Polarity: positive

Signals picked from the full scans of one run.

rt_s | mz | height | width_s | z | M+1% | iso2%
159 | 203.144 | 7.9e1 | 4 | - | - | -
162 | 220.121 | 5.0e2 | 3 | 1 | 12 | -
163 | 219.139 | 2.3e2 | 3 | - | - | -
170 | 203.142 | 1.4e2 | 4 | - | - | -
175 | 474.182 | 5.8e2 | 3 | 1 | 24 | -
176 | 319.146 | 8.3e1 | 4 | - | - | -
182 | 298.106 | 8.4e1 | 4 | - | - | -
183 | 501.136 | 1.3e2 | 2 | - | - | -
187 | 229.161 | 9.4e1 | 9 | 1 | 16 | -
188 | 448.202 | 7.7e2 | 3 | 1 | 26 | 4
191 | 205.100 | 4.3e2 | 3 | - | - | -
192 | 206.106 | 9.6e1 | 3 | - | - | -
193 | 593.209 | 1.4e2 | 3 | 1 | 29 | -
193 | 307.176 | 1.7e2 | 4 | 1 | 21 | -
196 | 561.254 | 4.4e2 | 3 | 1 | 29 | -
198 | 338.092 | 6.2e2 | 4 | 1 | 16 | -
198 | 359.237 | 9.8e1 | 3 | - | - | -
198 | 339.101 | 1.1e2 | 3 | - | - | -
200 | 757.232 | 1.4e2 | 4 | 1 | 38 | -
201 | 231.175 | 2.7e2 | 3 | - | - | -
208 | 787.248 | 1.3e2 | 3 | 1 | 37 | -
211 | 611.175 | 1.8e2 | 4 | - | - | -
216 | 436.186 | 8.1e1 | 11 | - | - | -
216 | 582.166 | 2.4e3 | 3 | 1 | 25 | 6
216 | 580.150 | 1.7e2 | 4 | - | - | -
216 | 613.160 | 1.2e2 | 4 | - | - | -
216 | 1214.238 | 7.8e1 | 3 | - | - | -
217 | 1161.317 | 4.0e2 | 3 | 1 | 59 | -
217 | 613.153 | 1.5e2 | 3 | - | - | -
217 | 579.145 | 1.1e2 | 3 | - | - | -
217 | 607.617 | 7.7e1 | 3 | - | - | -
219 | 177.058 | 1.5e2 | 4 | 1 | 11 | -
220 | 467.130 | 1.7e2 | 4 | - | - | -
221 | 449.120 | 1.8e2 | 4 | 1 | 29 | -
222 | 401.169 | 1.2e2 | 4 | - | - | -
222 | 773.230 | 8.3e1 | 3 | - | - | -
227 | 595.177 | 4.4e2 | 3 | 1 | 31 | 15
227 | 265.160 | 1.0e2 | 3 | - | - | -
228 | 584.177 | 1.3e2 | 5 | - | - | -
229 | 580.155 | 1.9e2 | 7 | - | - | -
229 | 613.155 | 1.6e2 | 6 | - | - | -
229 | 406.172 | 8.5e1 | 10 | - | - | -
230 | 579.143 | 9.5e1 | 4 | - | - | -
230 | 727.227 | 9.0e1 | 3 | - | - | -
231 | 608.124 | 7.5e1 | 5 | 2 | 62 | -
232 | 581.143 | 6.2e3 | 5 | - | - | -
232 | 582.165 | 2.3e3 | 7 | 1 | 26 | -
232 | 1161.318 | 3.3e2 | 3 | - | - | -
232 | 563.149 | 2.5e2 | 3 | - | - | -
232 | 1162.335 | 1.8e2 | 6 | 1 | 31 | -
232 | 1741.484 | 8.9e1 | 2 | 1 | 81 | 44
232 | 1145.330 | 1.9e2 | 3 | - | - | -
232 | 579.149 | 1.0e2 | 7 | - | - | -
232 | 422.169 | 9.0e1 | 3 | - | - | -
233 | 566.168 | 2.4e3 | 3 | 1 | 23 | -
233 | 1129.330 | 1.2e2 | 2 | - | - | -
234 | 233.092 | 1.3e2 | 2 | - | - | -
235 | 209.158 | 7.6e1 | 3 | - | - | -
235 | 612.177 | 4.9e3 | 3 | 1 | 21 | 4
235 | 1274.262 | 1.2e2 | 3 | 1 | 97 | 56
235 | 612.414 | 7.6e1 | 3 | - | - | -
236 | 449.116 | 5.2e2 | 3 | 1 | 24 | -
236 | 1221.341 | 4.6e2 | 3 | 1 | 62 | 26
236 | 610.165 | 3.4e2 | 4 | - | - | -
236 | 1831.513 | 2.3e2 | 3 | 1 | 75 | -
236 | 665.094 | 1.3e2 | 3 | - | - | -
236 | 609.158 | 2.3e2 | 3 | - | - | -
236 | 643.165 | 1.7e2 | 6 | 1 | 35 | -
236 | 664.089 | 1.5e2 | 4 | - | - | -
237 | 515.148 | 8.6e1 | 3 | - | - | -
238 | 757.238 | 1.7e2 | 3 | - | - | -
239 | 422.171 | 1.2e2 | 2 | - | - | -
240 | 595.178 | 4.8e2 | 3 | 1 | 31 | 10
240 | 338.067 | 3.9e2 | 6 | - | - | -
240 | 355.074 | 3.1e2 | 6 | - | - | -
240 | 726.034 | 8.3e1 | 5 | 1 | 56 | -
242 | 209.159 | 9.3e1 | 3 | - | - | -
242 | 652.824 | 2.2e2 | 3 | 2 | 63 | -
243 | 245.191 | 2.4e2 | 3 | 1 | 15 | -
244 | 566.169 | 1.9e3 | 3 | 1 | 25 | 5
244 | 547.160 | 1.8e2 | 3 | 1 | 27 | -
245 | 565.158 | 4.6e3 | 3 | - | - | -
245 | 727.225 | 2.1e2 | 4 | 1 | 40 | 11
245 | 595.183 | 1.1e2 | 6 | - | - | -
245 | 787.247 | 1.3e2 | 3 | - | - | -
245 | 731.061 | 7.6e1 | 2 | - | - | -
246 | 340.081 | 5.7e2 | 5 | - | - | -
246 | 438.001 | 9.6e1 | 3 | - | - | -
246 | 612.182 | 8.6e1 | 5 | - | - | -
247 | 450.119 | 1.0e3 | 4 | 1 | 24 | -
248 | 448.109 | 1.8e2 | 4 | - | - | -
248 | 431.109 | 1.3e2 | 3 | 1 | 27 | -
249 | 774.209 | 8.8e1 | 3 | 1 | 33 | -
250 | 566.168 | 3.0e3 | 4 | 1 | 22 | 5
250 | 1129.325 | 2.3e2 | 3 | 1 | 59 | -
250 | 618.082 | 8.2e1 | 4 | - | - | -
250 | 547.154 | 4.0e2 | 4 | 1 | 28 | -
250 | 1693.496 | 1.1e2 | 4 | 1 | 101 | -
255 | 236.183 | 5.4e2 | 2 | - | - | -
255 | 235.555 | 9.2e1 | 2 | - | - | -
255 | 237.198 | 7.5e1 | 4 | - | - | -
257 | 596.179 | 5.3e3 | 4 | 1 | 21 | 4
257 | 433.121 | 8.1e2 | 3 | 1 | 23 | 5
257 | 595.757 | 2.5e2 | 3 | - | - | -
257 | 595.872 | 2.0e2 | 2 | - | - | -
257 | 1242.262 | 1.9e2 | 3 | 1 | 88 | -
257 | 649.099 | 1.4e2 | 4 | 1 | 37 | -
257 | 1783.523 | 1.3e2 | 3 | - | - | -
257 | 1189.349 | 1.0e2 | 4 | 1 | 56 | -
258 | 648.093 | 1.9e2 | 4 | - | - | -
259 | 617.163 | 7.7e1 | 5 | - | - | -
260 | 480.230 | 1.2e3 | 3 | 1 | 25 | 6
260 | 339.091 | 7.9e1 | 3 | - | - | -
262 | 741.220 | 1.3e2 | 3 | 1 | 48 | -
263 | 758.214 | 4.9e3 | 3 | 1 | 23 | 6
263 | 565.167 | 5.1e2 | 3 | 1 | 27 | -
263 | 810.126 | 9.0e1 | 4 | - | - | -
264 | 1514.437 | 1.5e2 | 3 | - | - | -
264 | 756.211 | 1.4e2 | 3 | - | - | -
264 | 755.200 | 8.1e1 | 3 | - | - | -
264 | 1543.432 | 8.6e1 | 3 | 1 | 78 | -
264 | 771.228 | 7.5e1 | 3 | - | - | -
265 | 787.219 | 7.9e3 | 3 | 1 | 32 | 8
265 | 626.193 | 4.5e3 | 3 | 1 | 20 | 4
265 | 1411.408 | 1.4e2 | 4 | - | - | -
265 | 625.781 | 8.7e1 | 3 | - | - | -
265 | 819.212 | 8.6e1 | 4 | 1 | 54 | -
266 | 482.249 | 4.5e2 | 8 | 1 | 42 | -
266 | 463.134 | 2.6e2 | 3 | 1 | 32 | -
266 | 678.102 | 1.5e2 | 4 | 1 | 67 | -
267 | 579.180 | 1.2e2 | 8 | - | - | -
268 | 480.231 | 9.6e2 | 3 | 1 | 27 | -
269 | 611.175 | 9.6e1 | 8 | 1 | 34 | -
269 | 737.093 | 7.6e1 | 3 | 3 | 82 | -
270 | 483.254 | 1.3e2 | 3 | - | - | -
270 | 771.231 | 1.2e2 | 2 | - | - | -
270 | 158.965 | 8.1e1 | 7 | - | - | -
271 | 801.239 | 1.1e2 | 3 | - | - | -
271 | 653.147 | 2.8e2 | 3 | 1 | 31 | -
271 | 715.149 | 1.2e2 | 3 | 1 | 51 | -
272 | 683.157 | 1.8e3 | 3 | 1 | 30 | 9
272 | 279.177 | 1.5e2 | 3 | - | - | -
273 | 433.118 | 1.2e3 | 4 | - | - | -
273 | 434.127 | 3.1e2 | 3 | - | - | -
275 | 758.215 | 1.6e2 | 3 | - | - | -
276 | 787.224 | 2.5e2 | 3 | 1 | 45 | 23
278 | 347.179 | 1.0e2 | 4 | - | - | -
278 | 370.254 | 8.6e1 | 3 | - | - | -
278 | 163.138 | 7.7e1 | 3 | - | - | -
278 | 339.080 | 2.1e2 | 4 | - | - | -
279 | 669.181 | 2.4e2 | 3 | 1 | 32 | -
279 | 323.133 | 1.7e2 | 3 | 1 | 31 | -
279 | 520.205 | 1.1e2 | 3 | - | - | -
280 | 503.201 | 8.9e2 | 3 | 1 | 31 | -
280 | 311.135 | 2.6e2 | 2 | - | - | -
280 | 593.163 | 1.8e2 | 4 | 1 | 22 | -
280 | 358.146 | 9.8e1 | 4 | - | - | -
280 | 757.211 | 1.1e3 | 3 | 1 | 38 | 11
281 | 787.229 | 2.8e2 | 3 | 1 | 51 | -
281 | 609.197 | 9.1e1 | 4 | - | - | -
281 | 147.045 | 3.2e2 | 3 | - | - | -
281 | 165.061 | 7.5e1 | 5 | - | - | -
282 | 331.162 | 1.9e2 | 3 | 1 | 23 | -
282 | 165.058 | 7.8e1 | 3 | - | - | -
283 | 463.130 | 8.6e2 | 3 | 1 | 27 | 9
284 | 449.115 | 7.9e2 | 3 | 1 | 24 | -
285 | 655.197 | 1.0e2 | 3 | 1 | 38 | -
286 | 339.088 | 1.3e2 | 4 | - | - | -
286 | 479.128 | 2.7e2 | 3 | - | - | -
287 | 321.067 | 1.5e2 | 4 | - | - | -
290 | 207.071 | 9.3e1 | 2 | - | - | -
290 | 147.047 | 1.3e2 | 3 | - | - | -
291 | 802.243 | 3.5e3 | 3 | 1 | 25 | 6
292 | 742.217 | 3.3e3 | 4 | 1 | 24 | 6
292 | 177.059 | 9.7e1 | 5 | - | - | -
292 | 493.141 | 1.0e3 | 3 | 1 | 25 | -
292 | 331.085 | 9.9e2 | 3 | - | - | -
292 | 332.094 | 2.0e2 | 3 | - | - | -
292 | 1541.445 | 1.3e2 | 4 | - | - | -
292 | 1542.468 | 8.9e1 | 3 | - | - | -
293 | 771.195 | 1.1e4 | 2 | - | - | -
293 | 772.228 | 6.2e3 | 4 | 1 | 22 | 5
293 | 824.149 | 9.9e1 | 3 | - | - | -
294 | 825.149 | 1.0e2 | 5 | - | - | -
294 | 385.135 | 1.3e2 | 4 | - | - | -
295 | 655.201 | 5.5e2 | 3 | - | - | -
295 | 509.140 | 1.1e2 | 3 | - | - | -
296 | 301.080 | 1.1e2 | 3 | - | - | -
297 | 207.069 | 1.4e2 | 4 | - | - | -
297 | 579.181 | 8.6e1 | 5 | - | - | -
298 | 567.185 | 1.0e2 | 3 | - | - | -
299 | 182.193 | 8.4e1 | 4 | - | - | -
299 | 671.199 | 2.8e2 | 4 | 1 | 31 | -
299 | 347.084 | 2.3e2 | 5 | 1 | 18 | -
302 | 569.329 | 1.2e2 | 4 | - | - | -
302 | 438.114 | 9.2e1 | 3 | - | - | -
302 | 639.202 | 3.2e3 | 3 | 1 | 30 | 7
304 | 609.193 | 2.9e2 | 3 | - | - | -
306 | 577.166 | 7.2e2 | 3 | 1 | 31 | 10
306 | 509.142 | 1.2e2 | 3 | - | - | -
